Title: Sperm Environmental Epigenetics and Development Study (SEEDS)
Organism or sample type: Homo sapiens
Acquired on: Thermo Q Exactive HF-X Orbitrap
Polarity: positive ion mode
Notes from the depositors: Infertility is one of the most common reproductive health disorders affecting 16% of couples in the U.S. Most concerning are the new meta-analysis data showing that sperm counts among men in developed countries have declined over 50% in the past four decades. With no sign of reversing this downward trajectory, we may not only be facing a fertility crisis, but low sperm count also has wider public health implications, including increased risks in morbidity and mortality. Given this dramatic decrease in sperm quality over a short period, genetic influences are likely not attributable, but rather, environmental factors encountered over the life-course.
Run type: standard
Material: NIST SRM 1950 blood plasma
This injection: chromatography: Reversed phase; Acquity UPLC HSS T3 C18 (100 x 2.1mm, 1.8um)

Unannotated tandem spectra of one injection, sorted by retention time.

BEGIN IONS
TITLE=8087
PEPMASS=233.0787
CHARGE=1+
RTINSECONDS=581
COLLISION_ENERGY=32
56.965 7
84.960 22
99.081 12
100.992 10
102.969 3
115.006 3
127.008 4
145.018 3
155.038 25
156.992 5
171.007 7
173.014 4
173.049 92
175.001 8
183.034 4
184.911 4
187.002 9
188.982 2
189.016 15
191.059 30
201.046 100
205.011 24
205.076 3
209.070 3
219.021 47
220.993 3
END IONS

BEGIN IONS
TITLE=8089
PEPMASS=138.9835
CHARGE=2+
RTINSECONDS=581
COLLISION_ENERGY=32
100.962 92
125.039 100
148.507 99
END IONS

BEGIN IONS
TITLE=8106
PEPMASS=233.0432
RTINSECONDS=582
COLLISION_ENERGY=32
56.965 6
71.086 3
84.960 26
99.080 10
100.991 8
102.969 3
115.007 3
127.006 2
155.038 29
156.990 4
171.006 6
173.049 100
175.001 6
183.033 6
187.000 8
189.016 14
190.997 2
191.059 60
201.046 98
202.988 3
205.010 19
205.072 3
208.882 3
209.068 7
218.952 2
219.020 39
220.995 4
END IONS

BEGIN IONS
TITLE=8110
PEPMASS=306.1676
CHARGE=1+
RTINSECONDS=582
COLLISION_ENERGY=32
84.960 5
100.076 61
179.081 3
198.224 3
203.873 5
218.868 3
219.868 9
220.881 4
221.884 7
246.903 4
251.121 3
291.933 5
306.167 100
END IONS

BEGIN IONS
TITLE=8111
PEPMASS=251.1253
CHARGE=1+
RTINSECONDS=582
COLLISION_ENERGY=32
84.959 8
98.984 9
99.080 9
101.058 3
155.038 5
161.011 10
167.085 4
173.012 8
173.049 22
174.954 6
188.970 30
191.059 55
192.965 6
205.072 8
206.981 51
208.952 4
209.069 8
218.980 24
219.055 5
220.997 4
223.080 6
236.946 5
236.992 33
251.128 100
END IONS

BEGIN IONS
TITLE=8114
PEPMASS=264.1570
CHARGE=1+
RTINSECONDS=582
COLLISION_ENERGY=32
84.960 4
88.952 1
146.973 2
218.044 4
219.054 2
264.157 100
END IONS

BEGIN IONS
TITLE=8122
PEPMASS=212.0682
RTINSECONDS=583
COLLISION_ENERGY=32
106.073 2
127.957 7
136.084 3
145.967 10
151.075 17
152.079 68
159.983 8
163.978 4
165.091 8
166.062 2
166.095 82
177.994 6
194.090 100
END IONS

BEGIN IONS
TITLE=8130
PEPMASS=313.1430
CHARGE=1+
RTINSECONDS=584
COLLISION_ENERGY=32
84.959 3
85.028 3
91.054 25
149.023 16
208.885 3
218.868 3
227.958 3
241.036 5
249.046 3
265.020 4
267.060 19
281.052 23
283.028 12
285.023 3
285.068 4
296.956 3
297.044 7
299.062 100
299.141 3
300.061 3
END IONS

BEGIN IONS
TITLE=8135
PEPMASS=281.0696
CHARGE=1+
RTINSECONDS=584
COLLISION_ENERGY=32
56.966 4
84.960 5
113.026 3
180.889 4
197.892 6
208.885 6
226.893 7
238.952 4
248.975 5
249.040 16
252.032 5
252.886 7
253.885 9
266.935 4
266.998 3
267.055 100
END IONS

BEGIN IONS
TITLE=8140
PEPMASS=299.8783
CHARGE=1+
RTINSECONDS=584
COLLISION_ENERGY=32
84.960 18
91.026 20
127.061 17
136.974 18
141.092 80
178.886 17
197.891 29
211.133 54
251.868 23
254.844 26
255.862 57
271.858 32
281.052 23
282.048 19
284.040 24
285.032 18
285.858 100
286.048 32
END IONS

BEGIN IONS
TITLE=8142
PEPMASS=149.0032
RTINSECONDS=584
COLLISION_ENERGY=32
55.872 10
63.241 9
74.521 9
81.804 9
84.960 100
END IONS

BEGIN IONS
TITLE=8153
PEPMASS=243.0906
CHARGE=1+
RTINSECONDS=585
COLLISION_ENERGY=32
84.960 9
162.898 3
181.052 3
183.071 3
183.911 7
184.912 16
196.919 8
196.955 3
197.922 3
199.065 5
201.922 3
202.874 5
202.921 4
210.937 4
211.064 21
214.929 6
220.884 8
228.937 7
229.002 3
229.075 100
229.924 2
231.001 2
END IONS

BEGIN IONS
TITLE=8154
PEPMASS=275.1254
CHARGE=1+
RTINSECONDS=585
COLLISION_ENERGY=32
84.959 7
139.075 2
162.023 2
190.896 3
204.911 2
211.065 3
220.877 2
229.076 11
242.927 3
246.852 3
260.899 10
261.044 4
275.125 100
END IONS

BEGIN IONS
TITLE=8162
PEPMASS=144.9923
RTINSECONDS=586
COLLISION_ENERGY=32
56.965 2
84.960 100
98.987 10
99.044 5
100.958 3
102.970 11
116.998 5
117.070 3
135.008 2
END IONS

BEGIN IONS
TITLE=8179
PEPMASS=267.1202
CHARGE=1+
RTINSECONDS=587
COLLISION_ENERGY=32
84.960 100
224.932 53
235.132 63
240.953 39
253.877 42
END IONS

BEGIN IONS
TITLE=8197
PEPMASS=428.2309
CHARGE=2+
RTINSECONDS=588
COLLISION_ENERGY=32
107.050 1
428.230 100
833.471 7
834.469 2
END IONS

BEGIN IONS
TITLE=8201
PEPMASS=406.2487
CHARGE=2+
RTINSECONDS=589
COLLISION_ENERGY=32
60.644 23
62.480 26
89.059 100
133.085 86
551.872 29
END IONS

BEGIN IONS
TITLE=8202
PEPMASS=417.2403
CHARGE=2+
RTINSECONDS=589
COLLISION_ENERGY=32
89.060 100
133.086 38
166.090 46
353.832 33
613.339 56
END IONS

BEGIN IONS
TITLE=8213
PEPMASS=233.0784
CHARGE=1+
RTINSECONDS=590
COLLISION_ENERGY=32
56.965 4
84.960 22
99.080 11
100.991 9
115.007 2
127.009 2
145.018 2
155.038 24
156.992 3
171.008 8
173.014 4
173.049 79
173.100 2
175.002 7
183.036 7
187.002 8
187.054 4
189.017 15
191.059 17
201.046 100
201.089 2
202.987 2
205.011 21
205.074 2
215.083 13
217.033 2
219.022 40
220.997 4
END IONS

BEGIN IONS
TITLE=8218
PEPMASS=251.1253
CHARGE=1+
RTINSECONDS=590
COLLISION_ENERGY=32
80.948 8
84.959 7
98.985 10
99.080 7
120.125 7
173.011 16
174.955 8
188.970 42
191.063 7
206.980 74
218.979 33
219.057 8
220.996 8
223.016 8
236.993 50
251.124 100
END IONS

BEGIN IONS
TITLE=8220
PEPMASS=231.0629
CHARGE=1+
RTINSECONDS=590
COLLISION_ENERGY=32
84.960 57
168.928 10
169.012 13
171.008 15
174.902 22
183.913 13
185.007 31
187.021 21
189.018 20
192.910 18
198.985 12
199.021 45
199.152 13
201.029 11
203.017 42
203.059 17
217.033 100
231.062 57
END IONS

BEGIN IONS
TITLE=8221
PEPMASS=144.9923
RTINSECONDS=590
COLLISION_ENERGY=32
84.960 100
98.987 10
99.044 5
100.959 4
102.970 9
116.997 4
117.070 2
135.008 2
END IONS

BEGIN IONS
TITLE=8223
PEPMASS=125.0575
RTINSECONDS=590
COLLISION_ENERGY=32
62.936 3
69.034 3
78.931 3
78.997 6
79.054 4
80.050 3
92.901 42
92.949 6
93.013 23
95.933 2
97.007 10
97.040 3
97.064 2
97.077 2
107.030 4
107.086 3
108.044 2
108.941 20
110.913 3
110.957 13
111.023 100
END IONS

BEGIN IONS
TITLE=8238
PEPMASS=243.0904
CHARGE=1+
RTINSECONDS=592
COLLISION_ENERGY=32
60.963 2
84.960 8
166.948 3
181.051 3
181.919 4
182.942 3
183.913 9
184.912 17
185.911 4
193.880 3
196.920 12
196.969 4
199.064 7
202.873 6
202.919 5
210.937 8
211.063 25
214.931 5
216.914 3
220.883 12
228.926 10
229.000 4
229.075 100
END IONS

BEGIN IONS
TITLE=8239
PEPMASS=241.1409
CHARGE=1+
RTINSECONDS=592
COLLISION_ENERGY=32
55.935 6
58.065 7
81.070 5
84.960 7
95.085 4
99.081 5
105.034 20
147.114 3
165.900 7
168.927 7
182.942 8
183.912 100
185.928 6
196.920 7
201.922 29
203.938 9
209.114 20
211.029 5
211.909 5
219.935 5
226.876 4
226.921 8
227.025 17
227.938 31
228.999 24
229.919 10
END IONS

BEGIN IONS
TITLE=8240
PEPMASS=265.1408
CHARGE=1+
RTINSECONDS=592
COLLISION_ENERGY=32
84.960 63
157.909 19
176.899 21
188.970 36
190.988 22
202.986 74
204.244 22
206.870 23
208.885 29
220.994 100
227.952 22
232.997 56
233.117 47
237.910 65
250.888 21
251.008 75
251.922 27
END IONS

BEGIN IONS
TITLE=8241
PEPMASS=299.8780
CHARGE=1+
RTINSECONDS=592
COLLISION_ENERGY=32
141.091 66
195.874 22
197.893 24
211.134 49
213.890 22
225.032 18
254.843 23
255.862 80
272.853 25
282.054 41
283.049 21
285.029 31
285.858 100
286.042 20
END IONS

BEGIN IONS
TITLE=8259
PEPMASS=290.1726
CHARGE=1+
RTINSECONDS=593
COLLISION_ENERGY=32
72.937 1
84.086 1
84.959 2
87.063 1
114.067 1
180.095 1
192.100 2
202.870 1
203.882 2
218.868 5
220.882 2
230.909 2
244.937 1
258.055 3
262.828 1
272.164 2
290.173 100
END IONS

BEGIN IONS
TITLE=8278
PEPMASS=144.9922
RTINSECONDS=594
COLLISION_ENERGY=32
56.965 3
84.960 100
98.987 9
99.044 5
100.959 5
102.970 9
116.998 5
117.069 2
END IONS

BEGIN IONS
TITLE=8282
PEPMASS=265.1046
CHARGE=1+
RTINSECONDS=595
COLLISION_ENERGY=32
84.959 63
176.896 21
190.981 22
202.982 60
220.995 100
224.916 22
227.949 24
232.991 43
233.111 27
237.906 40
250.905 21
251.002 54
251.922 22
END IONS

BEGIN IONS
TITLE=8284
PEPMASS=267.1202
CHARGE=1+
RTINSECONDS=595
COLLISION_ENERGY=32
84.960 88
200.809 52
235.131 100
END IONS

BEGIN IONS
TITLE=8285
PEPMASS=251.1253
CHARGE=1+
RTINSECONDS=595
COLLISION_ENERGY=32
82.946 7
84.960 14
89.061 8
98.985 18
135.846 7
146.974 8
161.012 12
173.013 14
174.955 11
188.970 55
192.965 8
193.083 7
204.969 9
206.979 100
218.979 43
219.017 8
236.949 7
236.992 68
251.125 94
END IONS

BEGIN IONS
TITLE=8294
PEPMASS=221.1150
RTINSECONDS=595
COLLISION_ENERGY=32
84.959 43
90.977 26
99.081 10
111.932 8
118.982 12
143.001 8
144.996 13
161.013 38
163.006 45
175.006 33
179.023 12
207.011 19
221.118 100
END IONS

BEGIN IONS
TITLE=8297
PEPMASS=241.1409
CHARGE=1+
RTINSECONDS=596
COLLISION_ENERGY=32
84.960 9
99.080 4
105.034 23
133.865 4
167.918 4
182.942 6
182.993 4
183.912 100
183.948 7
185.928 7
196.921 7
201.924 31
203.938 6
208.988 5
209.114 21
211.029 6
213.921 6
219.935 7
226.959 5
227.020 23
227.936 29
229.001 30
229.918 10
241.138 28
END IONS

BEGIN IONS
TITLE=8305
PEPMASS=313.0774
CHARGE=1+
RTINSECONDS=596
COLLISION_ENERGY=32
73.046 3
87.067 3
91.054 27
149.024 17
265.018 4
281.050 26
283.031 15
296.952 5
297.047 5
299.061 100
END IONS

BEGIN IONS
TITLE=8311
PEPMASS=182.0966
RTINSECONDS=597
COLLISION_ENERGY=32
55.935 20
71.929 32
72.937 38
73.945 4
74.953 5
84.959 5
86.953 2
89.940 47
90.948 46
102.948 100
102.972 2
104.963 58
105.935 39
107.951 14
108.959 4
117.935 14
118.942 9
119.951 37
119.984 3
120.958 12
122.974 7
123.945 6
130.942 2
131.951 4
135.945 3
135.982 4
137.961 8
149.961 26
150.000 2
153.992 3
167.971 4
168.008 3
182.096 8
END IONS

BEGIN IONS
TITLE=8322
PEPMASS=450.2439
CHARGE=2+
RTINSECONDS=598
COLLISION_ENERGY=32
78.543 1
191.880 1
203.881 1
217.865 1
268.705 1
303.807 1
307.803 2
374.774 1
419.849 3
423.874 1
450.243 100
877.492 7
878.506 2
END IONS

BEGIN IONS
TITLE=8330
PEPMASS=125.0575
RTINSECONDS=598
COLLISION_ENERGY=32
62.936 3
69.033 3
76.041 2
78.931 2
78.997 6
79.054 3
92.901 41
92.949 8
93.013 22
95.933 4
96.940 3
97.008 10
97.040 3
97.077 2
107.086 4
108.044 3
108.941 22
110.912 3
110.957 12
111.023 100
125.058 8
END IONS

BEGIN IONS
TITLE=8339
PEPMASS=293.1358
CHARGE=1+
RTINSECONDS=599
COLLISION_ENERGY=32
67.935 25
84.960 55
102.949 25
132.960 26
188.880 25
202.873 42
206.888 28
218.866 43
220.883 46
230.894 26
233.116 44
234.884 29
235.091 48
246.917 25
248.900 100
264.823 34
278.911 44
279.921 36
END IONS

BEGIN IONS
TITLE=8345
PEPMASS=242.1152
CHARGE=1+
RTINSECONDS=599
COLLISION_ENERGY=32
55.935 6
165.903 4
168.926 4
182.941 9
183.912 100
184.916 3
185.928 6
196.920 10
200.953 2
201.923 30
203.939 8
209.926 2
210.936 2
211.906 2
213.921 6
214.932 3
219.932 7
227.938 29
229.072 2
229.918 8
242.115 12
END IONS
